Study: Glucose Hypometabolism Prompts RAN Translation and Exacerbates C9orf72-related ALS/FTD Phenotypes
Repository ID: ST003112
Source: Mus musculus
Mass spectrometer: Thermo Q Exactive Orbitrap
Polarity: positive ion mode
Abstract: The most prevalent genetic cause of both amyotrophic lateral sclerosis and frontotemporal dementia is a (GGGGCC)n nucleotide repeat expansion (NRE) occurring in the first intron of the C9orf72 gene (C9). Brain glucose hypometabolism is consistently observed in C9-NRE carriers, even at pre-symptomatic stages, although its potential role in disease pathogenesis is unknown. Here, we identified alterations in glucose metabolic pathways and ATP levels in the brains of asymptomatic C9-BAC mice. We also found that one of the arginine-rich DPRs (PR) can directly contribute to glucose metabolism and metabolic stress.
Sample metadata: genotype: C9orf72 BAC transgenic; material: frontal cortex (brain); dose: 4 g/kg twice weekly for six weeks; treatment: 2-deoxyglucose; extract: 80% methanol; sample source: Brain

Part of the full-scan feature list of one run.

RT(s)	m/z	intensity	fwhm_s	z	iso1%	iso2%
652	163.053	2.3e5	38	-	-	-
652	136.096	1.2e5	13	-	-	-
652	504.023	1.1e5	8	-	-	-
652	122.027	1.1e5	11	-	-	-
652	270.147	1.1e5	16	-	-	-
652	210.112	9.0e4	24	-	-	-
652	316.171	8.3e4	10	-	-	-
652	717.057	7.7e4	7	-	-	-
652	112.555	6.7e4	8	-	-	-
652	261.107	6.7e4	10	-	-	-
652	260.134	6.5e4	11	-	-	-
652	138.091	6.5e4	39	-	-	-
652	150.054	5.6e4	13	-	-	-
652	252.143	5.2e4	28	-	-	-
652	563.124	4.2e4	7	-	-	-
652	136.086	4.0e4	22	-	-	-
652	213.086	3.5e4	12	-	-	-
652	145.133	3.4e4	14	-	-	-
653	637.133	4.3e5	12	1	26	12
653	360.149	1.3e5	13	-	-	-
653	132.083	1.2e5	19	-	-	-
653	588.190	1.2e5	8	-	-	-
653	356.154	8.9e4	8	-	-	-
653	158.164	6.7e4	26	-	-	-
653	173.128	5.6e4	30	-	-	-
653	216.086	5.2e4	6	-	-	-
653	293.149	5.1e4	5	-	-	-
653	161.091	4.9e4	26	-	-	-
653	331.110	3.4e4	7	-	-	-
654	76.075	3.0e5	25	-	-	-
654	452.042	2.0e5	8	-	-	-
654	137.070	2.0e5	10	-	-	-
654	424.194	1.9e5	8	-	-	-
654	301.160	1.7e5	11	-	-	-
654	90.091	1.5e5	52	-	-	-
654	135.047	1.3e5	30	-	-	-
654	392.032	1.0e5	8	-	-	-
654	325.105	8.8e4	10	-	-	-
654	156.138	7.6e4	7	-	-	-
654	406.122	6.8e4	6	-	-	-
654	530.020	6.5e4	10	-	-	-
654	152.047	4.3e4	11	-	-	-
654	84.057	3.8e4	13	-	-	-
655	348.091	2.5e5	14	-	-	-
655	303.176	9.2e4	12	-	-	-
655	205.118	9.0e4	17	-	-	-
655	432.152	9.0e4	8	-	-	-
655	541.145	6.9e4	10	-	-	-
655	318.201	5.7e4	7	-	-	-
655	223.057	4.9e4	14	-	-	-
657	292.647	1.5e5	13	-	-	-
657	155.081	8.2e4	19	-	-	-
657	386.024	7.6e4	6	-	-	-
657	148.082	3.5e4	5	-	-	-
658	218.113	3.2e5	13	-	-	-
658	427.104	1.7e5	10	-	-	-
658	717.112	1.5e5	10	-	-	-
658	140.010	1.3e5	13	-	-	-
658	98.983	1.1e5	7	-	-	-
658	87.016	9.7e4	13	-	-	-
658	97.028	9.0e4	10	-	-	-
658	140.001	7.3e4	24	-	-	-
658	160.060	7.1e4	6	-	-	-
658	182.031	6.6e4	33	-	-	-
658	222.028	5.8e4	11	-	-	-
658	198.167	4.9e4	40	-	-	-
659	124.999	3.0e5	13	-	-	-
659	420.101	2.7e5	16	1	11	-
659	263.048	2.5e5	16	-	-	-
659	553.117	1.8e5	8	-	-	-
659	878.195	1.3e5	8	-	-	-
659	492.133	5.8e4	7	-	-	-
660	395.159	3.3e5	11	1	14	-
660	165.113	6.6e4	7	-	-	-
661	166.026	2.3e5	12	-	-	-
661	98.983	1.0e5	6	-	-	-
663	340.027	3.7e5	20	1	15	6
663	215.102	3.2e5	12	-	-	-
663	288.074	2.1e5	16	-	-	-
663	522.201	2.0e5	20	-	-	-
663	86.096	1.5e5	392	-	-	-
663	684.252	1.4e5	12	1	38	-
663	233.125	1.2e5	10	-	-	-
663	184.054	1.0e5	13	-	-	-
663	184.045	1.0e5	11	-	-	-
663	198.075	8.6e4	16	-	-	-
663	172.119	7.4e4	26	-	-	-
663	199.038	5.6e4	20	-	-	-
663	315.142	4.8e4	6	-	-	-
664	175.082	3.5e5	11	-	-	-
664	336.138	1.6e5	12	-	-	-
664	199.180	1.2e5	16	-	-	-
664	270.063	6.8e4	7	-	-	-
664	150.112	6.5e4	7	-	-	-
664	339.107	6.0e4	8	-	-	-
664	517.106	4.9e4	7	-	-	-
664	256.092	4.5e4	12	-	-	-
665	655.151	3.9e5	10	1	24	6
665	219.097	3.7e5	11	-	-	-
665	290.079	2.5e5	20	-	-	-
665	156.041	2.3e5	13	-	-	-
665	241.048	1.6e5	55	-	-	-
665	262.150	1.6e5	14	-	-	-
665	389.344	8.7e4	46	-	-	-
665	677.133	8.4e4	8	-	-	-
665	327.007	7.6e4	44	-	-	-
665	104.072	6.0e4	11	-	-	-
665	184.036	4.8e4	12	-	-	-
665	154.049	3.9e4	6	-	-	-
666	233.112	2.9e5	11	-	-	-
666	513.137	1.8e5	16	-	-	-
666	273.155	9.3e4	8	-	-	-
666	304.174	5.4e4	12	-	-	-
666	433.202	5.1e4	7	-	-	-
666	375.197	5.0e4	12	-	-	-
666	225.071	4.8e4	10	-	-	-
666	230.139	4.6e4	5	-	-	-
667	131.162	1.5e5	432	-	-	-
667	314.950	6.9e4	11	-	-	-
667	139.086	4.8e4	16	-	-	-
667	392.235	4.7e4	10	-	-	-
667	76.020	4.6e4	13	-	-	-
667	758.219	3.7e4	16	-	-	-
669	74.096	3.9e5	14	-	-	-
669	142.032	6.5e4	11	-	-	-
669	116.016	4.8e4	5	-	-	-
669	185.114	4.5e4	24	-	-	-
669	302.134	4.4e4	10	-	-	-
670	233.058	4.7e5	14	-	-	-
670	77.021	2.2e5	14	-	-	-
670	162.021	2.2e5	13	-	-	-
670	76.021	1.6e5	11	-	-	-
670	291.064	1.4e5	13	-	-	-
670	245.058	1.3e5	11	-	-	-
670	366.143	9.2e4	11	-	-	-
670	117.102	9.2e4	47	-	-	-
670	421.148	8.4e4	11	-	-	-
670	400.242	7.3e4	31	-	-	-
670	386.067	6.8e4	7	-	-	-
670	72.081	6.8e4	13	-	-	-
670	270.099	5.9e4	10	-	-	-
670	387.063	5.5e4	6	-	-	-
670	275.170	5.5e4	12	-	-	-
670	136.096	4.7e4	11	-	-	-
670	238.091	4.7e4	8	-	-	-
671	180.086	9.8e4	22	-	-	-
671	184.096	9.7e4	17	-	-	-
671	241.226	9.6e4	59	-	-	-
671	922.255	8.0e4	6	-	-	-
671	490.224	7.5e4	8	-	-	-
671	175.107	6.9e4	10	-	-	-
672	234.144	1.4e5	13	-	-	-
672	271.091	1.1e5	11	-	-	-
672	120.101	8.4e4	14	-	-	-
672	335.062	6.2e4	7	-	-	-
672	289.161	5.0e4	10	-	-	-
672	186.033	4.9e4	8	-	-	-
672	133.076	3.7e4	23	-	-	-
672	153.102	3.6e4	14	-	-	-
673	405.197	8.6e4	7	-	-	-
673	659.135	7.1e4	8	-	-	-
675	175.071	2.6e5	11	-	-	-
675	205.104	1.4e5	5	-	-	-
675	290.170	9.4e4	7	-	-	-
675	143.081	6.3e4	11	-	-	-
675	523.204	3.2e4	17	-	-	-
676	282.117	1.9e5	12	-	-	-
676	206.151	1.6e5	8	-	-	-
676	259.150	1.2e5	11	-	-	-
676	166.085	1.1e5	18	-	-	-
676	191.102	8.8e4	9	-	-	-
676	313.113	8.6e4	10	-	-	-
676	384.148	7.7e4	12	-	-	-
677	148.071	4.2e5	12	-	-	-
677	125.071	3.3e5	464	-	-	-
677	279.154	2.6e5	22	-	-	-
677	247.093	2.0e5	7	-	-	-
677	352.053	1.8e5	17	-	-	-
677	298.955	1.3e5	14	-	-	-
677	493.089	9.9e4	14	-	-	-
677	345.104	7.9e4	8	-	-	-
677	360.149	6.6e4	14	-	-	-
677	135.055	6.0e4	12	-	-	-
678	130.054	2.7e5	12	-	-	-
678	122.096	2.1e5	378	-	-	-
678	115.094	1.1e5	57	-	-	-
678	268.059	1.1e5	13	-	-	-
678	130.041	1.0e5	11	-	-	-
678	213.093	1.0e5	30	-	-	-
678	163.129	5.2e4	21	-	-	-
678	103.062	4.8e4	9	-	-	-
678	127.050	4.1e4	8	-	-	-
678	541.158	3.3e4	13	-	-	-
678	107.060	3.0e4	19	-	-	-
679	226.037	1.5e5	17	-	-	-
679	232.081	1.2e5	11	-	-	-
679	249.107	1.2e5	11	-	-	-
679	128.107	1.2e5	26	-	-	-
679	317.082	1.0e5	7	-	-	-
679	261.154	1.0e5	13	-	-	-
680	170.042	2.8e5	13	-	-	-
680	333.059	2.4e5	11	-	-	-
680	652.226	1.2e5	17	-	-	-
680	354.059	5.2e4	8	-	-	-
682	172.059	4.1e5	12	-	-	-
682	131.047	2.2e5	13	-	-	-
682	229.227	1.6e5	463	-	-	-
682	227.033	1.4e5	11	-	-	-
682	394.148	1.3e5	7	-	-	-
682	85.028	1.3e5	8	-	-	-
682	141.065	1.1e5	384	-	-	-
682	219.994	1.1e5	9	-	-	-
683	148.047	4.8e5	11	-	-	-
683	95.060	4.0e5	394	-	-	-
683	359.147	3.5e5	20	-	-	-
683	479.129	1.3e5	6	-	-	-
683	80.049	1.1e5	12	-	-	-
683	158.117	1.1e5	8	-	-	-
683	293.083	8.8e4	9	-	-	-
683	75.031	5.5e4	12	-	-	-
684	192.023	3.3e5	14	-	-	-
684	148.096	2.5e5	11	-	-	-
684	480.112	1.3e5	12	-	-	-
684	148.027	1.3e5	12	-	-	-
684	383.038	8.9e4	5	-	-	-
684	156.138	8.4e4	13	-	-	-
684	287.158	7.0e4	14	-	-	-
684	97.039	3.9e4	41	-	-	-
685	689.208	3.5e5	13	1	33	-
685	684.252	1.2e5	14	-	-	-
685	110.060	1.2e5	25	-	-	-
685	177.032	1.0e5	20	-	-	-
685	154.086	7.4e4	12	-	-	-
685	124.112	7.0e4	4	-	-	-
685	138.091	6.8e4	8	-	-	-
685	339.076	3.4e4	9	-	-	-
686	527.156	2.0e5	14	-	-	-
686	347.227	1.5e5	12	-	-	-
686	451.165	1.4e5	8	-	-	-
686	345.082	9.8e4	6	-	-	-
686	351.138	6.5e4	8	-	-	-
687	116.070	4.0e5	27	-	-	-
687	204.086	2.5e5	11	-	-	-
687	511.095	2.4e5	12	-	-	-
687	114.127	9.2e4	219	-	-	-
687	185.069	6.6e4	13	-	-	-
687	133.073	6.4e4	22	-	-	-
687	133.060	5.8e4	11	-	-	-
689	304.113	3.1e5	13	1	16	-
689	306.074	2.4e5	27	-	-	-
689	194.117	2.0e5	429	-	-	-
689	218.124	1.7e5	10	-	-	-
689	326.094	1.6e5	9	-	-	-
689	185.091	1.4e5	12	-	-	-
689	851.259	1.0e5	15	-	-	-
689	347.166	6.2e4	12	-	-	-
689	291.154	6.1e4	8	-	-	-
689	206.047	5.8e4	6	-	-	-
689	297.107	5.3e4	7	-	-	-
689	94.052	5.2e4	15	-	-	-
689	226.068	5.1e4	7	-	-	-
689	329.155	4.5e4	9	-	-	-
690	194.084	2.9e5	49	-	-	-
690	522.201	2.0e5	15	1	22	-
690	318.201	1.5e5	11	-	-	-
690	460.192	1.0e5	10	-	-	-
690	98.060	7.2e4	21	-	-	-
690	342.138	6.2e4	12	-	-	-
690	247.047	6.2e4	11	-	-	-
690	306.128	5.5e4	9	-	-	-
690	459.184	4.2e4	8	-	-	-
691	323.100	1.5e5	19	-	-	-
691	261.143	1.5e5	15	-	-	-
691	163.053	1.2e5	8	-	-	-
691	100.112	7.5e4	367	-	-	-
692	768.119	3.6e5	14	1	31	-
692	111.055	2.1e5	373	-	-	-
692	345.139	1.4e5	11	-	-	-
692	184.080	9.1e4	8	-	-	-
692	158.080	8.7e4	32	-	-	-
692	194.102	6.3e4	7	-	-	-
692	431.071	6.3e4	8	-	-	-
692	309.128	5.7e4	32	-	-	-
692	474.136	5.6e4	7	-	-	-
692	200.022	5.2e4	39	-	-	-
692	292.112	4.7e4	7	-	-	-
692	176.102	4.5e4	11	-	-	-
692	120.055	4.4e4	17	-	-	-
692	134.081	4.2e4	45	-	-	-
693	406.144	3.9e5	11	1	22	-
693	452.154	2.1e5	8	-	-	-
693	281.073	1.4e5	10	-	-	-
693	185.164	1.2e5	370	-	-	-
693	204.133	1.1e5	15	-	-	-
693	115.050	9.5e4	11	-	-	-
693	201.086	6.8e4	12	-	-	-
693	308.066	5.8e4	14	-	-	-
693	218.113	5.7e4	14	-	-	-
693	638.210	5.6e4	7	-	-	-
693	176.091	5.6e4	14	-	-	-
693	173.128	5.5e4	29	-	-	-
693	213.123	5.2e4	84	-	-	-
693	125.107	5.0e4	8	-	-	-
693	175.107	4.9e4	19	-	-	-
693	387.069	4.0e4	6	-	-	-
693	263.049	3.8e4	7	-	-	-
695	289.149	4.3e5	12	-	-	-
695	392.128	3.6e5	8	1	18	-
695	273.118	2.2e5	11	-	-	-
695	178.008	1.7e5	13	-	-	-
695	219.097	1.7e5	22	-	-	-
695	314.073	1.5e5	11	-	-	-
695	281.097	1.0e5	11	-	-	-
695	89.071	7.1e4	23	-	-	-
695	180.086	7.1e4	22	-	-	-
695	150.054	6.4e4	32	-	-	-
695	502.154	6.4e4	4	-	-	-
695	440.131	6.2e4	13	-	-	-
695	145.097	5.8e4	13	-	-	-
695	251.068	5.5e4	17	-	-	-
695	212.021	5.5e4	8	-	-	-
695	190.118	4.1e4	8	-	-	-
696	267.081	9.1e4	8	-	-	-
696	169.079	7.6e4	289	-	-	-
696	454.147	7.5e4	11	-	-	-
696	241.081	7.0e4	8	-	-	-
696	146.081	6.9e4	369	-	-	-
696	442.183	6.4e4	12	-	-	-
696	254.044	5.9e4	7	-	-	-
696	145.133	4.3e4	19	-	-	-
696	323.029	3.9e4	5	-	-	-
696	253.179	3.8e4	23	-	-	-
697	74.023	4.5e5	11	-	-	-
697	277.115	1.8e5	8	-	-	-
697	308.108	1.3e5	12	-	-	-
697	241.226	1.0e5	375	-	-	-
697	391.099	9.8e4	10	-	-	-
697	198.096	8.4e4	12	-	-	-
697	260.095	7.7e4	11	-	-	-
697	156.963	7.1e4	6	-	-	-
697	120.080	6.8e4	127	-	-	-
697	173.091	6.0e4	366	-	-	-
697	388.192	5.0e4	11	-	-	-
697	262.139	4.8e4	17	-	-	-
697	487.204	4.8e4	6	-	-	-
697	213.086	4.2e4	13	-	-	-
697	190.976	3.9e4	6	-	-	-
697	157.133	3.9e4	362	-	-	-
698	285.118	3.6e5	14	-	-	-
698	234.146	2.6e5	12	-	-	-
698	159.112	1.6e5	91	-	-	-
698	242.062	1.3e5	10	-	-	-
698	203.052	1.3e5	13	-	-	-
698	156.026	1.0e5	8	-	-	-
698	244.078	1.0e5	12	-	-	-
698	122.060	6.2e4	24	-	-	-
698	271.075	6.1e4	10	-	-	-
698	172.169	6.1e4	366	-	-	-
698	147.112	5.9e4	20	-	-	-
698	175.118	5.5e4	11	-	-	-
698	235.091	5.2e4	8	-	-	-
698	162.021	4.6e4	19	-	-	-
698	195.087	4.1e4	29	-	-	-
699	148.079	3.7e5	63	-	-	-
699	303.129	2.5e5	12	-	-	-
699	275.134	1.4e5	18	-	-	-
699	288.118	1.2e5	14	-	-	-
699	151.086	1.2e5	32	-	-	-
699	408.088	1.1e5	8	-	-	-
699	444.235	1.1e5	13	-	-	-
699	297.033	1.0e5	10	-	-	-
699	422.104	6.6e4	7	-	-	-
699	244.057	6.5e4	11	-	-	-
699	198.167	6.2e4	34	-	-	-
699	112.999	6.1e4	8	-	-	-
699	207.158	5.6e4	359	-	-	-
699	154.026	5.4e4	14	-	-	-
699	123.091	5.0e4	42	-	-	-
699	328.124	4.7e4	18	-	-	-
699	311.097	3.9e4	14	-	-	-
699	320.064	3.5e4	8	-	-	-
701	241.030	3.6e5	13	-	-	-
701	233.076	2.6e5	11	-	-	-
701	275.084	7.1e4	16	-	-	-
701	281.105	5.1e4	35	-	-	-
701	253.102	4.5e4	11	-	-	-
701	134.071	4.4e4	24	-	-	-
701	127.061	4.0e4	39	-	-	-
701	349.000	3.9e4	24	-	-	-
701	184.096	3.5e4	7	-	-	-
701	177.061	3.4e4	12	-	-	-
701	181.096	3.1e4	17	-	-	-
702	276.154	2.3e5	11	-	-	-
702	255.058	1.6e5	10	-	-	-
702	332.155	8.2e4	12	-	-	-
702	304.149	7.2e4	10	-	-	-
702	261.107	6.9e4	10	-	-	-
702	235.912	4.8e4	20	-	-	-
702	349.116	4.5e4	23	-	-	-
702	161.070	4.1e4	27	-	-	-
